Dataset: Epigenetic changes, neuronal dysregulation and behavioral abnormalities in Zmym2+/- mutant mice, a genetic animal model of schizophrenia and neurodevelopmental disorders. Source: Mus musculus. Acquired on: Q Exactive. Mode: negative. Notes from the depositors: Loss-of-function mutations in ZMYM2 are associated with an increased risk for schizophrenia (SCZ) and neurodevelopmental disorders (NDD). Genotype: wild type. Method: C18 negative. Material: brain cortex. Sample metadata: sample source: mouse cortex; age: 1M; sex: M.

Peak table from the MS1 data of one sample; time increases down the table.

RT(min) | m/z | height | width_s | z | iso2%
0.68 | 445.109 | 3.9e5 | 1 | - | -
0.68 | 289.044 | 3.4e5 | 1 | - | -
0.68 | 318.986 | 3.1e5 | 1 | - | -
0.68 | 266.088 | 2.7e5 | 2 | - | -
0.69 | 331.054 | 2.1e6 | 1 | - | -
0.69 | 313.127 | 1.6e6 | 2 | - | -
0.69 | 352.121 | 1.5e6 | 2 | - | -
0.69 | 315.024 | 1.5e6 | 2 | - | -
0.69 | 309.046 | 1.2e6 | 2 | - | -
0.69 | 239.077 | 1.1e6 | 2 | - | -
0.69 | 325.020 | 9.5e5 | 2 | - | -
0.69 | 173.093 | 8.8e5 | 2 | - | -
0.69 | 154.062 | 8.6e5 | 1 | - | -
0.69 | 300.081 | 8.3e5 | 1 | - | -
0.69 | 493.968 | 7.4e5 | 1 | - | -
0.69 | 265.047 | 7.4e5 | 1 | - | -
0.69 | 369.010 | 6.8e5 | 1 | - | -
0.69 | 273.070 | 6.3e5 | 1 | - | -
0.69 | 385.146 | 6.0e5 | 1 | - | -
0.69 | 285.081 | 6.0e5 | 2 | - | -
0.69 | 307.114 | 5.0e5 | 2 | - | -
0.69 | 472.017 | 4.8e5 | 1 | - | -
0.69 | 477.993 | 4.7e5 | 1 | - | -
0.69 | 455.028 | 4.6e5 | 1 | - | -
0.69 | 113.035 | 4.5e5 | 2 | - | -
0.69 | 316.055 | 3.8e5 | 1 | - | -
0.69 | 334.125 | 3.8e5 | 5 | - | -
0.69 | 316.982 | 3.5e5 | 1 | - | -
0.69 | 424.055 | 3.3e5 | 1 | - | -
0.69 | 320.075 | 3.0e5 | 4 | - | -
0.69 | 149.045 | 2.9e5 | 1 | - | -
0.69 | 649.100 | 2.7e5 | 2 | - | -
0.69 | 317.039 | 1.2e6 | 2 | - | -
0.69 | 449.948 | 1.1e6 | 1 | - | -
0.69 | 449.978 | 1.0e6 | 2 | - | -
0.69 | 456.014 | 1.0e6 | 2 | - | -
0.69 | 208.984 | 9.4e5 | 2 | - | -
0.69 | 304.070 | 8.5e5 | 2 | - | -
0.69 | 160.061 | 7.4e5 | 2 | - | -
0.69 | 327.140 | 7.2e5 | 1 | - | -
0.69 | 366.151 | 6.7e5 | 1 | - | -
0.69 | 270.076 | 6.5e5 | 2 | - | -
0.69 | 386.146 | 6.1e5 | 4 | - | -
0.69 | 231.023 | 6.0e5 | 1 | - | -
0.69 | 329.111 | 5.3e5 | 5 | - | -
0.69 | 581.016 | 4.7e5 | 1 | - | -
0.69 | 434.004 | 4.6e5 | 1 | - | -
0.69 | 470.043 | 4.6e5 | 1 | - | -
0.69 | 435.970 | 4.5e5 | 2 | - | -
0.69 | 560.984 | 3.7e5 | 1 | - | -
0.69 | 189.088 | 3.6e5 | 2 | - | -
0.69 | 259.954 | 3.2e5 | 5 | - | -
0.69 | 680.184 | 3.2e5 | 2 | - | -
0.69 | 301.055 | 3.2e5 | 1 | - | -
0.69 | 326.109 | 3.1e5 | 2 | - | -
0.69 | 321.130 | 3.1e5 | 2 | - | -
0.69 | 516.006 | 3.0e5 | 1 | - | -
0.69 | 304.979 | 2.9e5 | 1 | - | -
0.69 | 222.098 | 2.7e5 | 1 | - | -
0.69 | 585.138 | 2.6e5 | 1 | - | -
0.70 | 265.026 | 1.9e6 | 4 | - | -
0.70 | 305.068 | 1.5e6 | 6 | - | -
0.70 | 558.988 | 1.4e6 | 2 | - | -
0.70 | 411.992 | 1.2e6 | 2 | - | -
0.70 | 418.000 | 1.2e6 | 2 | - | -
0.70 | 346.986 | 1.2e6 | 5 | - | -
0.70 | 147.043 | 1.1e6 | 3 | - | -
0.70 | 574.962 | 1.0e6 | 1 | - | -
0.70 | 345.097 | 8.4e5 | 2 | - | -
0.70 | 580.969 | 7.4e5 | 1 | - | -
0.70 | 596.944 | 7.1e5 | 2 | - | -
0.70 | 328.127 | 6.7e5 | 3 | - | -
0.70 | 255.076 | 6.3e5 | 4 | - | -
0.70 | 533.141 | 5.2e5 | 1 | - | -
0.70 | 658.156 | 5.2e5 | 2 | - | -
0.70 | 674.131 | 5.1e5 | 2 | - | -
0.70 | 259.930 | 4.9e5 | 2 | - | -
0.70 | 595.057 | 4.8e5 | 2 | - | -
0.70 | 306.086 | 4.8e5 | 1 | - | -
0.70 | 454.069 | 4.6e5 | 1 | - | -
0.70 | 549.116 | 4.5e5 | 2 | - | -
0.70 | 793.089 | 4.5e5 | 2 | - | -
0.70 | 394.102 | 4.3e5 | 2 | - | -
0.70 | 289.115 | 4.2e5 | 5 | - | -
0.70 | 527.164 | 4.1e5 | 3 | - | -
0.70 | 710.153 | 3.7e5 | 2 | - | -
0.70 | 155.046 | 3.2e5 | 2 | - | -
0.70 | 601.112 | 3.0e5 | 1 | - | -
0.70 | 488.161 | 2.9e5 | 1 | - | -
0.70 | 521.032 | 1.6e6 | 2 | 1 | 20
0.70 | 396.018 | 1.1e6 | 2 | - | -
0.70 | 543.061 | 1.1e6 | 2 | - | -
0.70 | 527.087 | 9.6e5 | 2 | - | -
0.70 | 569.211 | 7.5e5 | 3 | - | -
0.70 | 117.019 | 6.9e5 | 5 | - | -
0.70 | 358.032 | 4.4e5 | 3 | - | -
0.70 | 543.014 | 4.4e5 | 1 | - | -
0.70 | 242.051 | 4.3e5 | 3 | - | -
0.70 | 684.080 | 4.1e5 | 1 | - | -
0.70 | 720.072 | 4.0e5 | 2 | - | -
0.70 | 427.075 | 3.7e5 | 5 | - | -
0.70 | 668.105 | 3.6e5 | 2 | - | -
0.70 | 81.953 | 3.4e5 | 5 | - | -
0.70 | 146.283 | 2.6e5 | 3 | - | -
0.71 | 125.004 | 1.6e6 | 5 | - | -
0.71 | 466.122 | 1.3e6 | 4 | - | -
0.71 | 279.083 | 8.4e5 | 2 | - | -
0.71 | 662.020 | 7.6e5 | 1 | - | -
0.71 | 777.116 | 6.5e5 | 1 | - | -
0.71 | 390.040 | 6.0e5 | 3 | - | -
0.71 | 386.130 | 5.7e5 | 3 | - | -
0.71 | 410.126 | 5.3e5 | 2 | - | -
0.71 | 652.178 | 4.7e5 | 3 | - | -
0.71 | 281.030 | 4.1e5 | 4 | - | -
0.71 | 438.142 | 3.9e5 | 2 | - | -
0.71 | 612.113 | 3.7e5 | 5 | - | -
0.71 | 783.172 | 3.7e5 | 1 | - | -
0.71 | 472.001 | 1.3e6 | 3 | - | -
0.71 | 652.101 | 9.2e5 | 2 | - | -
0.71 | 668.075 | 7.8e5 | 2 | - | -
0.71 | 381.109 | 5.4e5 | 3 | - | -
0.71 | 819.240 | 5.3e5 | 2 | - | -
0.71 | 288.083 | 5.2e5 | 5 | - | -
0.71 | 189.051 | 5.1e5 | 3 | - | -
0.71 | 767.244 | 4.8e5 | 3 | - | -
0.71 | 372.114 | 4.7e5 | 2 | - | -
0.71 | 441.946 | 4.5e5 | 3 | - | -
0.71 | 446.055 | 4.3e5 | 2 | - | -
0.71 | 265.067 | 3.3e5 | 3 | - | -
0.71 | 145.810 | 2.7e5 | 2 | - | -
0.72 | 688.171 | 1.9e6 | 3 | 1 | -
0.72 | 761.189 | 1.5e6 | 3 | 1 | 23
0.72 | 106.981 | 1.2e6 | 6 | - | -
0.72 | 257.044 | 1.1e6 | 3 | - | -
0.72 | 813.185 | 9.0e5 | 3 | - | -
0.72 | 116.072 | 8.9e5 | 4 | - | -
0.72 | 186.970 | 8.2e5 | 3 | - | -
0.72 | 807.130 | 7.9e5 | 3 | - | -
0.72 | 114.056 | 7.3e5 | 3 | - | -
0.72 | 302.074 | 5.9e5 | 4 | - | -
0.72 | 233.077 | 5.4e5 | 4 | - | -
0.72 | 459.139 | 5.1e5 | 3 | - | -
0.72 | 335.994 | 4.9e5 | 3 | - | -
0.72 | 646.046 | 4.3e5 | 2 | - | -
0.72 | 404.130 | 3.5e5 | 4 | - | -
0.72 | 787.035 | 3.5e5 | 2 | - | -
0.72 | 704.175 | 3.4e5 | 2 | - | -
0.72 | 446.957 | 2.6e5 | 3 | - | -
0.72 | 380.091 | 2.1e6 | 3 | - | -
0.72 | 682.116 | 2.0e6 | 3 | 1 | 26
0.72 | 749.080 | 2.0e6 | 3 | 1 | 36
0.72 | 646.124 | 1.6e6 | 3 | 1 | -
0.72 | 399.118 | 1.5e6 | 3 | - | -
0.72 | 274.104 | 1.3e6 | 5 | - | -
0.72 | 430.953 | 1.3e6 | 3 | - | -
0.72 | 563.156 | 1.0e6 | 3 | - | -
0.72 | 133.027 | 9.4e5 | 4 | - | -
0.72 | 640.069 | 8.8e5 | 3 | - | -
0.72 | 765.084 | 8.4e5 | 2 | - | -
0.72 | 448.092 | 7.2e5 | 4 | - | -
0.72 | 283.078 | 5.9e5 | 2 | - | -
0.72 | 507.149 | 5.4e5 | 3 | - | -
0.72 | 231.098 | 4.9e5 | 3 | - | -
0.72 | 260.088 | 4.5e5 | 3 | - | -
0.72 | 315.096 | 4.3e5 | 3 | - | -
0.72 | 738.156 | 4.1e5 | 3 | - | -
0.72 | 777.194 | 4.0e5 | 3 | - | -
0.72 | 771.062 | 3.9e5 | 2 | - | -
0.72 | 214.002 | 3.3e5 | 3 | - | -
0.72 | 740.166 | 3.3e5 | 3 | - | -
0.72 | 358.092 | 3.1e5 | 3 | - | -
0.72 | 597.018 | 2.9e5 | 3 | - | -
0.72 | 131.828 | 2.4e5 | 3 | - | -
0.72 | 642.229 | 2.4e5 | 2 | - | -
0.72 | 306.067 | 2.3e5 | 3 | - | -
0.72 | 515.055 | 1.6e6 | 3 | - | -
0.72 | 771.139 | 1.1e6 | 2 | - | -
0.72 | 203.067 | 4.7e5 | 5 | - | -
0.72 | 239.016 | 4.5e5 | 4 | - | -
0.72 | 286.060 | 3.7e5 | 4 | - | -
0.73 | 632.115 | 1.6e6 | 3 | - | -
0.73 | 557.102 | 1.4e6 | 3 | - | -
0.73 | 550.094 | 1.4e6 | 4 | - | -
0.73 | 124.022 | 1.1e6 | 2 | - | -
0.73 | 167.021 | 4.3e5 | 3 | - | -
0.73 | 385.103 | 4.1e5 | 3 | - | -
0.73 | 552.090 | 3.7e5 | 2 | - | -
0.73 | 657.126 | 3.0e5 | 2 | - | -
0.73 | 80.965 | 2.9e5 | 3 | - | -
0.73 | 774.188 | 2.4e5 | 1 | - | -
0.73 | 180.066 | 2.1e6 | 3 | - | -
0.73 | 736.158 | 1.6e6 | 4 | 1 | -
0.73 | 148.044 | 1.2e6 | 3 | - | -
0.73 | 140.986 | 9.9e5 | 9 | - | -
0.73 | 405.040 | 6.1e5 | 3 | - | -
0.73 | 521.109 | 6.0e5 | 3 | - | -
0.73 | 241.059 | 5.8e5 | 5 | - | -
0.73 | 532.112 | 3.9e5 | 1 | - | -
0.73 | 411.982 | 3.9e5 | 3 | - | -
0.73 | 694.226 | 3.7e5 | 3 | - | -
